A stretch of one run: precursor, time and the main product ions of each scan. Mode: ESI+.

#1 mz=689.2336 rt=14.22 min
128.0821/0.14
211.1196/0.48
212.1227/0.04
292.0612/0.07
362.0667/0.21
363.0707/0.05
375.0988/0.10
380.0771/0.14
445.1038/0.48
446.1072/0.14
502.1732/1.00
503.1763/0.29
504.1789/0.06
572.1788/0.84
573.1821/0.29
574.1852/0.06

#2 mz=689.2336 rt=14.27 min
128.0822/0.11
211.1196/0.43
212.1227/0.05
292.0606/0.07
362.0666/0.16
375.0985/0.10
380.0772/0.10
445.1039/0.37
446.1070/0.09
502.1732/1.00
503.1759/0.31
504.1794/0.06
572.1785/0.61
573.1812/0.21

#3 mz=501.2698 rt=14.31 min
211.1201/0.06
220.0608/0.05
249.1968/0.11
266.2231/0.06
282.2183/0.30
283.2217/0.05
292.2026/0.06
312.1143/0.08
365.2556/1.00
366.2589/0.23
370.1192/0.04
501.2723/0.21

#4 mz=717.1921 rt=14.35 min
128.0822/0.10
211.1195/1.00
212.1226/0.11
645.2100/0.06
673.2056/0.06
717.1957/0.10

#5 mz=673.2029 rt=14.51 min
128.0820/0.10
211.1193/1.00
212.1223/0.12
546.1308/0.05
673.2046/0.23

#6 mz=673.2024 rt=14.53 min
128.0825/0.09
211.1194/1.00
212.1223/0.10
546.1304/0.07
673.2053/0.25

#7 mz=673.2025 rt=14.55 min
128.0823/0.10
211.1194/1.00
212.1225/0.10
546.1297/0.06
673.2054/0.24

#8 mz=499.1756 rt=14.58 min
130.0652/0.05
188.0712/0.06
211.1194/0.05
312.1138/0.82
313.1175/0.18
344.1404/0.06
365.2554/0.40
366.2587/0.06
370.1195/1.00
371.1229/0.25
469.1667/0.33
470.1700/0.09
499.1776/0.13

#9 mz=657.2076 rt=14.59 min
128.0819/0.11
211.1196/1.00
212.1225/0.10
445.0828/0.09
447.0981/0.17
448.1009/0.05
463.0922/0.08
528.1198/0.08
529.1248/0.05
530.1356/0.14
657.2103/0.10

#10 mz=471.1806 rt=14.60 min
188.0714/0.12
284.1189/1.00
285.1220/0.22
312.1140/0.05
326.1298/0.05
469.1672/0.09
471.1821/0.13

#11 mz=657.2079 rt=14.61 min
128.0821/0.13
211.1196/1.00
212.1225/0.11
445.0833/0.14
446.0878/0.05
447.0983/0.14
448.1019/0.05
463.0931/0.07
528.1199/0.10
529.1235/0.04
530.1361/0.13
657.2100/0.13

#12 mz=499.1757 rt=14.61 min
188.0710/0.08
312.1137/0.85
313.1171/0.20
365.2555/0.47
366.2585/0.09
370.1192/1.00
371.1227/0.25
469.1663/0.11
499.1770/0.13

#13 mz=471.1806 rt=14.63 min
146.0605/0.05
188.0711/0.13
284.1188/1.00
285.1221/0.21
312.1137/0.05
326.1293/0.05
469.1664/0.12
471.1823/0.13

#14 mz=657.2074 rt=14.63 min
128.0820/0.15
211.1194/1.00
212.1221/0.11
445.0826/0.17
446.0863/0.07
447.0983/0.14
463.0934/0.08
528.1199/0.11
529.1238/0.06
530.1351/0.12
531.1390/0.04
657.2106/0.16

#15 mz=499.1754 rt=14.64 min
188.0712/0.07
312.1138/0.80
313.1171/0.20
365.2554/0.33
366.2586/0.07
370.1192/1.00
371.1223/0.23
469.1672/0.05
499.1772/0.12

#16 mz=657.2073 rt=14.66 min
128.0821/0.14
211.1195/1.00
212.1226/0.11
445.0827/0.16
446.0869/0.05
447.0979/0.12
463.0928/0.09
528.1201/0.13
529.1235/0.05
530.1341/0.13
657.2106/0.16

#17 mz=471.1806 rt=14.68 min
146.0602/0.05
188.0711/0.13
284.1187/1.00
285.1221/0.21
312.1136/0.07
469.1667/0.13
471.1819/0.13

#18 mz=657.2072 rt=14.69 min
128.0820/0.14
211.1195/1.00
212.1225/0.12
445.0826/0.17
446.0863/0.07
447.0979/0.12
463.0939/0.10
528.1205/0.12
529.1237/0.06
530.1353/0.12
655.1941/0.05
657.2102/0.15

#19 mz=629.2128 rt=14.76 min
128.0826/0.13
211.1196/1.00
212.1229/0.09
601.2193/0.06
629.2149/0.17

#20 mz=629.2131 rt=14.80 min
112.0872/0.05
128.0819/0.15
211.1195/1.00
212.1226/0.13
601.2207/0.05
629.2149/0.19

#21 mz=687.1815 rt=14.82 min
128.0824/0.08
144.0447/0.04
211.1197/1.00
212.1218/0.10
225.1350/0.08
313.0975/0.05
342.1570/0.14
429.0741/0.05
556.1465/0.34
557.1498/0.08
687.1841/0.11

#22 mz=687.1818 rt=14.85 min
95.0604/0.04
128.0819/0.10
211.1198/1.00
212.1225/0.08
225.1352/0.07
259.1191/0.04
313.0982/0.06
342.1569/0.16
343.1599/0.04
347.1361/0.05
555.1392/0.04
556.1474/0.36
557.1505/0.09
669.1746/0.04
687.1839/0.14

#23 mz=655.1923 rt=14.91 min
128.0820/0.12
211.1196/0.42
212.1221/0.05
445.0828/1.00
446.0861/0.27
447.0934/0.07
463.0937/0.52
464.0971/0.16
500.1248/0.04
528.1200/0.80
529.1229/0.31
530.1273/0.08
655.1951/0.25

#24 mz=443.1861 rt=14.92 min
112.0878/0.01
130.0654/0.04
131.0683/0.01
144.0459/0.01
211.1192/0.05
269.1084/0.04
271.0845/0.01
284.1191/0.05
285.1035/0.01
285.1268/0.01
286.1345/0.17
287.1369/0.03
298.1335/0.01
307.1124/0.01
310.1340/0.01
312.1135/0.03
313.1013/0.02
313.1206/0.01
314.1300/0.01
326.1288/0.02
340.0904/0.01
366.0689/0.01
398.1657/0.01
425.1803/0.04
426.1779/0.02
441.1007/0.02
441.1732/0.02
443.1872/1.00

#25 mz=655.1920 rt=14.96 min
128.0822/0.13
211.1194/0.11
445.0829/1.00
446.0861/0.31
447.0899/0.05
463.0936/0.36
464.0970/0.12
500.1256/0.05
528.1202/0.83
529.1235/0.30
530.1269/0.07
655.1950/0.31

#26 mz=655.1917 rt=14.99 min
128.0821/0.14
211.1196/0.11
445.0828/1.00
446.0861/0.30
447.0892/0.05
463.0935/0.35
464.0970/0.11
500.1250/0.05
528.1201/0.79
529.1238/0.29
530.1263/0.06
655.1951/0.30

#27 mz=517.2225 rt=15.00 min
174.0919/0.63
175.0954/0.09
188.0718/0.06
211.1193/0.28
310.1326/0.05
312.1138/0.20
313.1178/0.11
344.1400/1.00
345.1423/0.24

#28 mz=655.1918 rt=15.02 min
128.0822/0.14
211.1195/0.12
445.0825/1.00
446.0858/0.28
447.0894/0.05
463.0933/0.41
464.0968/0.12
500.1253/0.06
528.1198/0.81
529.1232/0.30
530.1265/0.06
655.1947/0.30

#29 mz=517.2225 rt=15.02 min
128.0827/0.04
130.0658/0.04
174.0920/0.61
175.0970/0.07
188.0705/0.09
211.1197/0.27
212.1217/0.04
269.1071/0.04
312.1140/0.22
313.1160/0.08
326.1283/0.04
344.1398/1.00
345.1444/0.22
346.1471/0.04

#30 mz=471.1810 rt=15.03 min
312.1136/1.00
313.1190/0.36
314.1223/0.06
425.1764/0.19
426.1800/0.07
471.1825/0.11

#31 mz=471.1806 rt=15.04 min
312.1136/1.00
313.1189/0.35
314.1230/0.06
425.1767/0.21
426.1798/0.07
471.1827/0.10

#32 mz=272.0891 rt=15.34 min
99.9881/0.05
130.0656/0.05
181.0751/0.08
217.0881/0.09
218.0966/0.36
243.0922/0.05
245.1077/1.00
246.1115/0.15
255.0927/0.05
256.1000/0.04
269.1072/0.08
270.1118/0.23

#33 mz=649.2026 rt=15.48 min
144.0443/0.06
211.1194/1.00
212.1227/0.11
389.1098/0.23
390.1121/0.04
506.1676/0.19
507.1718/0.05

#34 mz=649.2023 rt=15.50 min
144.0446/0.09
211.1194/1.00
212.1225/0.10
389.1097/0.25
390.1129/0.05
506.1679/0.22
507.1705/0.07
532.1467/0.06
649.2039/0.04

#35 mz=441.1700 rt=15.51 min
95.0600/0.01
130.0659/0.03
144.0441/0.01
211.1187/0.03
259.1248/0.01
269.1070/0.05
270.1096/0.01
271.0865/0.05
272.0917/0.02
273.1013/0.02
283.1090/0.01
284.1190/0.25
285.1221/0.06
296.1180/0.03
297.1247/0.01
300.1133/0.04
324.1131/0.01
397.1576/0.01
398.1628/0.01
441.1717/1.00

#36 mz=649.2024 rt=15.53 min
144.0448/0.07
211.1194/1.00
212.1221/0.10
389.1097/0.25
390.1122/0.05
506.1678/0.23
507.1706/0.06
532.1469/0.06

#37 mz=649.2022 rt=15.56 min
144.0446/0.08
211.1194/1.00
212.1228/0.09
389.1096/0.24
390.1136/0.05
506.1682/0.22
507.1708/0.08
532.1469/0.05

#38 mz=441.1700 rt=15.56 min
95.0608/0.02
130.0647/0.04
144.0450/0.02
169.0771/0.02
211.1195/0.06
245.1071/0.01
269.1076/0.04
271.0874/0.05
272.0890/0.01
273.1016/0.04
284.1186/0.30
285.1212/0.06
296.1194/0.02
297.1255/0.02
300.1137/0.08
301.1157/0.02
324.1128/0.02
398.1639/0.02
439.1561/0.02
441.1716/1.00

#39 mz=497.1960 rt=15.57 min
188.0711/0.16
310.1343/1.00
311.1376/0.21
497.1974/0.04

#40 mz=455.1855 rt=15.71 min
322.1342/1.00
323.1397/0.44
324.1444/0.07
453.1711/0.05
455.1872/0.37

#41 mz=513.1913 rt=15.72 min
160.0760/0.08
185.0715/0.07
195.0559/0.08
202.0868/0.23
211.1196/0.07
213.0662/0.20
312.1135/1.00
313.1169/0.21
314.1200/0.05

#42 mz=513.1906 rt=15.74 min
160.0758/0.09
185.0718/0.04
195.0556/0.14
202.0868/0.24
211.1198/0.09
213.0664/0.19
312.1135/1.00
313.1167/0.24

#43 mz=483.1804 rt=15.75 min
211.1193/0.06
451.1559/0.82
452.1593/0.25
452.1997/0.04
453.1632/0.05
483.1822/1.00

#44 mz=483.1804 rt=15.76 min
211.1196/0.04
451.1558/0.78
452.1592/0.24
452.2012/0.04
453.1664/0.05
483.1824/1.00

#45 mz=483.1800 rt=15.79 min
211.1197/0.06
215.0819/0.04
310.1339/0.03
312.1132/0.03
344.1397/0.05
451.1563/0.74
452.1590/0.26
452.2008/0.08
453.1670/0.06
453.2055/0.04
483.1822/1.00

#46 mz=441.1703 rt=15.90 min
130.0656/0.02
211.1197/0.01
284.1191/0.10
285.1222/0.02
296.1184/0.01
297.1262/0.01
298.1332/0.01
324.1140/0.01
441.1719/1.00

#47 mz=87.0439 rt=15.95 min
55.9341/0.18
56.9345/0.05
56.9646/0.51
60.9847/0.06
70.0649/0.64
70.9417/0.15
71.9393/0.06
72.9377/1.00
79.9421/0.15
81.9371/0.16
82.9811/0.11
84.9608/0.12
87.0455/0.18

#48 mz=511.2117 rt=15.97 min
130.0651/0.05
188.0711/0.14
211.1194/0.08
324.1501/1.00
325.1534/0.28
382.1551/0.04
511.2134/0.07

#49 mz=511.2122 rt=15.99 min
130.0654/0.06
188.0711/0.12
211.1191/0.10
324.1502/1.00
325.1536/0.26
511.2130/0.09

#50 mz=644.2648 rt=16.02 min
130.0650/0.18
144.0441/0.40
188.0697/0.17
211.1194/0.63
215.0818/0.16
245.1084/0.15
257.1083/1.00
258.1107/0.23
259.1228/0.21
269.1092/0.19
271.1235/0.30
283.1244/0.28
284.1249/0.15
287.1187/0.43
295.1235/0.50
296.1266/0.17
297.1027/0.24
299.1188/0.14
323.1173/0.18
340.1447/0.13
424.1831/0.16
437.1773/0.67
438.1801/0.23
440.1758/0.13
455.1867/0.14
457.2034/0.17
642.2532/0.22
644.2649/0.48

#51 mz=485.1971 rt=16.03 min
95.0598/0.03
130.0648/0.05
144.0445/0.07
185.0711/0.03
188.0719/0.03
211.0867/0.04
211.1197/0.21
212.1218/0.04
223.0875/0.07
245.1070/0.05
257.1086/0.05
269.1084/0.03
271.1246/0.03
273.1035/0.03
283.1236/0.03
296.1195/0.05
312.1142/0.12
326.1325/0.03
368.1394/0.11
423.1603/0.11
424.1638/0.04
425.1764/0.17
426.1813/0.06
451.1561/0.40
452.1589/0.19
453.1667/0.08
483.1823/0.08
485.1981/1.00

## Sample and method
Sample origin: Pseudomonas putida
Mass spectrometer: maXis
Preparation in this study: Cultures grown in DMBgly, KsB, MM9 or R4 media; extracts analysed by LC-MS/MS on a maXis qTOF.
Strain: BW11M1
Medium: DMBgly
Data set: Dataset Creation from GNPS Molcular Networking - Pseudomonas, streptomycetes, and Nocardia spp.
